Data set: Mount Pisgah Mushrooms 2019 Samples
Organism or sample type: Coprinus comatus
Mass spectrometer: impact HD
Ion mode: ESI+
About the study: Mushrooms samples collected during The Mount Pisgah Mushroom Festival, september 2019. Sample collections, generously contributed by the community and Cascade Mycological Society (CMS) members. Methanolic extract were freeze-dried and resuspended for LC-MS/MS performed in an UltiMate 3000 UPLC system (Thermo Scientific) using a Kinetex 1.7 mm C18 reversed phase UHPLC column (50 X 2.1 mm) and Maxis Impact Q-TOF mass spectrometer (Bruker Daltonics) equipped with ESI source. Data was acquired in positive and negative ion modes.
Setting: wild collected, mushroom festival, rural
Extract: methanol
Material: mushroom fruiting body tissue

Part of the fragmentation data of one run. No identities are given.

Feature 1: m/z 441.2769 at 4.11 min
105.043 12
115.061 16
121.075 14
211.133 9
351.171 10
353.224 10
369.182 11
375.203 11
439.270 23
441.276 100

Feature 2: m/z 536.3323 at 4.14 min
86.067 3
104.079 11
124.974 4
184.054 100
185.056 8
500.306 2
518.321 13
519.327 4

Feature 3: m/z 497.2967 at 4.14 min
95.056 10
131.062 11
261.206 10
282.173 7
304.253 18
317.238 8
325.183 8
335.248 100
336.252 40
495.266 10

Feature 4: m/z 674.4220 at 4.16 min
185.078 100
186.084 20
187.076 5
229.072 8
230.079 19
612.418 3
630.431 20
631.433 10
632.435 3
674.421 18

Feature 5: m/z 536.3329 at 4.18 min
86.066 5
104.080 22
124.974 5
184.053 100
185.057 7
258.097 2
500.309 3
518.321 21
519.325 6

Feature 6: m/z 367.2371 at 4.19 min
70.033 7
105.040 6
119.059 5
136.908 6
172.931 4
190.944 4
337.193 6
365.222 32
365.292 4
367.238 100

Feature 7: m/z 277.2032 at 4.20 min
88.047 8
102.063 5
105.042 5
106.058 5
107.061 3
231.236 3
257.252 16
258.257 3
274.259 20
275.264 100

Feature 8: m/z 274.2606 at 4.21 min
70.033 3
88.046 11
102.064 5
105.041 1
106.059 11
212.221 2
230.231 3
256.249 19
257.252 3
274.260 100

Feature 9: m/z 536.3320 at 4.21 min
86.066 3
104.079 24
124.975 4
184.053 100
185.056 6
258.095 3
500.311 3
518.320 19
519.325 6
534.318 6

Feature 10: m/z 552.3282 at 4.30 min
104.078 22
184.053 100
256.078 8
312.109 7
373.228 14
424.203 14
471.175 21
472.183 10
497.225 13
518.324 8

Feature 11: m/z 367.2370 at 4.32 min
79.024 5
109.073 4
123.092 7
144.059 8
163.095 4
297.026 4
337.213 4
351.077 6
365.220 21
367.238 100

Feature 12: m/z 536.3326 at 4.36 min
86.066 4
104.079 26
124.975 4
184.053 100
185.057 6
258.097 3
335.207 4
516.306 4
534.317 18
536.334 4

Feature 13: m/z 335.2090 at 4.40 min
95.057 6
125.999 17
127.008 11
170.055 9
185.079 40
186.085 6
229.074 10
230.082 5
333.193 42
335.208 100

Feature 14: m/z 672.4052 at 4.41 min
185.078 100
186.085 28
229.072 8
230.080 50
576.396 8
594.409 7
628.411 18
629.415 8
630.427 12
672.398 13

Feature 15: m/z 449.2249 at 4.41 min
95.056 21
98.956 22
133.077 24
135.092 27
147.094 23
151.089 84
153.068 24
179.122 21
277.203 100
351.245 39

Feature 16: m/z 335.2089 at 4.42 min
95.056 8
105.042 9
121.075 8
127.007 9
147.092 7
159.094 7
177.108 8
229.073 6
333.193 24
335.209 100

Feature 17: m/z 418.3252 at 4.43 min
105.043 19
127.007 3
218.173 100
219.176 18

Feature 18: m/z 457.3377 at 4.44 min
144.057 100
145.078 33
213.109 25
225.110 69
243.122 35
257.187 39
395.285 35
413.297 51
423.283 55
441.296 25

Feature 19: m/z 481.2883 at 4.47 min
140.043 9
144.057 9
225.105 6
333.169 7
351.177 6
407.282 6
437.312 8
479.273 34
479.320 9
481.289 100

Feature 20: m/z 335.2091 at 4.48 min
91.026 3
105.042 4
107.058 3
109.073 2
121.074 4
130.979 3
135.091 2
225.093 7
333.194 4
335.209 100

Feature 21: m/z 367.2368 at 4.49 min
79.024 3
93.041 3
99.050 3
127.008 3
144.058 15
155.083 3
163.091 4
293.198 4
365.221 13
367.237 100

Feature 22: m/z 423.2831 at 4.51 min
181.081 23
209.114 90
227.127 27
249.148 50
250.156 23
251.164 82
252.167 21
267.160 50
269.177 100
270.180 22

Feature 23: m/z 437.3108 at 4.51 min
233.117 5
248.141 10
249.147 7
291.173 6
309.186 6
353.250 10
359.266 17
419.299 35
420.304 13
437.310 100

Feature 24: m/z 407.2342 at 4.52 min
129.075 4
135.056 4
144.057 3
155.086 8
169.080 4
173.098 4
351.178 5
393.257 4
405.218 5
407.234 100

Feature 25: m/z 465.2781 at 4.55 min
144.058 19
184.052 9
192.049 6
335.208 6
415.237 15
433.249 5
447.266 55
448.271 19
463.288 7
465.278 100

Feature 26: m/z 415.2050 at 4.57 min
91.024 5
107.059 15
117.044 3
119.060 100
120.063 14
131.057 4
135.056 17
182.037 3
259.105 6
371.199 6

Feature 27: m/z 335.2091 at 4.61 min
81.039 10
93.040 7
133.077 5
135.094 6
159.094 4
176.120 5
185.077 6
235.155 4
333.193 4
335.208 100

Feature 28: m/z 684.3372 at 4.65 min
120.018 13
166.028 100
167.032 11
168.044 12
196.041 43
214.053 68
232.066 21
337.264 72
338.266 16
600.291 17

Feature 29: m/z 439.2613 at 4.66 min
81.039 5
124.013 7
209.096 5
303.144 8
351.172 5
369.183 5
422.283 15
437.190 8
437.316 9
439.260 100

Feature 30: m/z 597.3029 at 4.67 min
95.057 5
98.956 6
109.074 3
154.988 15
173.001 4
261.023 5
263.223 6
335.064 4
337.264 100
338.267 27
